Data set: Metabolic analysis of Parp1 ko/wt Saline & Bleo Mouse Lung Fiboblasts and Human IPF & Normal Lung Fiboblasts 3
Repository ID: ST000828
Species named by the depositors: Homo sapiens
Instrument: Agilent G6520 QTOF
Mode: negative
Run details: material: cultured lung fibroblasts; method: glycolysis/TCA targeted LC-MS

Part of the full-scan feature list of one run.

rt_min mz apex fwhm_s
0.72 249.035 4.3e3 66
1.59 651.506 4.2e3 9
1.59 699.518 3.9e3 8
1.60 703.548 1.3e4 8
1.60 675.512 5.3e3 6
1.60 653.528 4.5e3 7
1.60 701.531 4.3e3 8
1.62 572.479 2.1e4 7
1.62 239.059 9.5e3 9
1.62 165.040 9.4e3 8
1.62 313.077 8.1e3 8
1.62 223.027 6.7e3 9
1.62 680.563 5.5e3 5
1.62 679.520 5.0e3 5
1.62 586.496 4.1e3 7
1.64 682.582 5.4e3 8
1.64 570.465 4.2e3 6
1.65 437.288 1.9e4 7
1.65 461.289 6.3e3 7
1.67 415.304 9.2e3 8
1.67 479.218 4.7e3 7
1.85 530.300 1.7e4 13
1.85 556.325 8.4e3 13
1.87 580.356 4.9e3 14
1.89 554.344 3.2e4 14
1.89 578.339 4.3e3 13
1.90 582.375 1.7e4 14
1.94 421.142 4.3e3 8
1.95 788.543 1.4e4 16
1.95 838.559 8.2e3 11
1.95 814.558 6.7e3 10
1.95 391.261 6.1e3 11
1.97 790.559 2.1e5 13
1.97 818.589 1.0e5 17
1.97 816.573 7.1e4 14
1.97 764.543 6.0e4 15
1.97 840.573 5.7e4 13
1.97 864.575 3.1e4 13
1.97 762.572 2.3e4 20
1.97 866.590 2.1e4 14
1.97 770.531 9.0e3 20
1.97 740.506 6.8e3 20
1.97 804.589 6.3e3 20
1.97 852.606 4.5e3 14
1.97 822.584 4.1e3 8
1.97 850.595 4.0e3 17
1.97 802.579 3.7e3 21
1.99 792.574 2.5e5 19
1.99 868.607 3.0e4 7
1.99 844.607 2.4e4 19
1.99 846.625 1.6e4 22
1.99 892.605 8.6e3 17
1.99 824.581 6.2e3 20
1.99 718.537 5.7e3 5
1.99 894.617 5.5e3 16
1.99 796.556 5.4e3 8
1.99 848.616 4.4e3 16
2.00 766.529 3.0e4 20
2.02 630.495 6.3e3 19
2.02 772.532 4.8e3 15
2.04 679.542 4.3e4 22
2.04 675.517 3.3e4 24
2.04 722.511 1.9e4 13
2.04 727.551 1.4e4 23
2.04 748.527 1.4e4 14
2.04 725.533 7.7e3 25
2.04 718.544 5.3e3 15
2.04 742.533 4.3e3 15
2.05 703.551 1.5e5 23
2.05 761.580 4.4e4 20
2.05 651.518 3.9e4 23
2.05 746.512 1.7e4 14
2.05 750.541 1.5e4 13
2.05 700.533 1.5e4 23
2.05 776.568 1.3e4 18
2.05 763.579 1.2e4 18
2.05 845.633 1.0e4 17
2.05 847.631 8.6e3 22
2.05 774.545 8.2e3 14
2.05 738.513 6.8e3 15
2.05 659.523 6.0e3 25
2.07 653.534 7.4e4 22
2.07 627.516 4.0e4 18
2.07 681.564 2.8e4 33
2.07 871.689 2.5e4 18
2.07 869.664 1.8e4 16
2.07 729.565 1.1e4 24
2.07 692.620 8.7e3 24
2.07 731.579 7.4e3 23
2.07 789.594 7.0e3 12
2.07 843.631 6.4e3 7
2.07 716.529 6.0e3 22
2.07 726.557 5.6e3 24
2.07 732.593 5.1e3 22
2.07 687.552 4.9e3 24
2.07 736.522 3.9e3 24
2.07 744.553 3.8e3 22
2.07 734.537 3.8e3 37
2.09 706.634 1.9e5 22
2.09 596.525 1.6e5 20
2.09 610.540 4.2e4 20
2.09 701.534 2.9e4 24
2.09 677.530 2.3e4 23
2.09 698.556 1.8e4 21
2.09 870.679 1.3e4 12
2.09 599.520 9.7e3 18
2.09 622.540 6.4e3 23
2.09 673.497 5.3e3 22
2.09 827.629 3.7e3 19
2.10 704.602 1.1e5 21
2.10 625.507 3.1e4 23
2.10 758.577 2.4e4 19
2.10 699.528 2.4e4 24
2.10 648.623 8.9e3 23
2.10 582.511 4.8e3 23
2.10 618.580 4.0e3 25
2.12 678.590 2.1e4 21
2.12 594.509 1.8e4 25
2.12 624.555 1.5e4 19
2.12 676.525 1.5e4 24
2.12 702.561 1.4e4 23
2.12 550.518 9.9e3 21
2.12 650.568 6.5e3 23
2.12 714.548 5.4e3 18
2.12 534.487 5.0e3 24
2.12 649.500 4.7e3 26
2.12 782.648 4.1e3 21
2.12 564.534 3.9e3 22
2.14 415.304 4.3e4 28
2.14 536.503 3.5e4 22
2.14 808.663 1.4e4 19
2.14 417.318 1.0e4 28
2.14 465.320 7.9e3 28
2.14 730.568 6.5e3 22
2.14 724.642 6.4e3 21
2.14 623.519 4.0e3 20
2.14 664.617 3.7e3 25
2.15 437.289 5.2e4 29
2.15 59.014 4.3e4 28
2.15 646.612 4.0e4 24
2.15 255.232 2.7e4 27
2.15 389.289 2.6e4 27
2.15 644.596 2.0e4 25
2.15 461.289 1.7e4 29
2.15 281.248 1.4e4 26
2.15 283.263 1.1e4 29
2.15 285.222 8.9e3 24
2.15 710.646 4.6e3 19
2.15 253.216 4.5e3 28
2.15 694.628 3.8e3 22
2.17 413.286 1.7e4 26
2.17 439.302 1.1e4 28
2.17 279.232 6.4e3 23
2.17 387.275 4.7e3 29
2.27 463.304 8.9e3 28
2.27 303.232 8.6e3 28
2.27 474.220 5.2e3 26
2.27 414.290 4.5e3 24
2.30 446.188 1.2e4 26
2.30 174.016 6.9e3 23
2.32 429.371 5.2e3 25
2.34 473.216 1.8e4 27
2.35 445.185 4.4e4 24
2.35 193.071 5.0e3 21
2.39 165.040 9.0e3 15
2.40 239.059 1.1e4 14
2.40 313.078 7.7e3 14
2.40 199.075 7.4e3 16
2.40 253.092 7.2e3 21
2.40 223.028 7.2e3 16
2.42 123.044 3.8e4 15
2.42 121.030 1.8e4 14
2.42 229.085 1.8e4 9
2.47 682.587 1.0e5 11
2.47 680.570 5.4e4 11
2.47 421.141 1.0e4 11
2.47 656.555 8.9e3 10
2.47 651.479 7.7e3 8
2.47 215.032 5.8e3 16
2.47 365.244 4.6e3 11
2.49 679.507 3.4e4 8
2.49 629.490 1.9e4 12
2.49 603.474 1.1e4 10
2.49 570.465 9.9e3 10
2.49 657.530 6.8e3 11
2.49 675.484 5.6e3 4
2.49 602.495 4.4e3 10
2.49 668.576 4.2e3 11
2.50 572.480 1.1e5 10
2.50 586.495 2.3e4 10
2.50 413.246 1.0e4 8
2.50 600.509 9.0e3 11
2.50 391.259 8.8e3 11
2.50 601.474 8.1e3 12
2.50 896.016 6.9e3 23
2.50 393.264 4.0e3 11
2.52 119.036 2.6e5 18
2.52 996.011 2.3e5 29
2.52 957.969 1.6e5 22
2.52 956.974 9.0e4 22
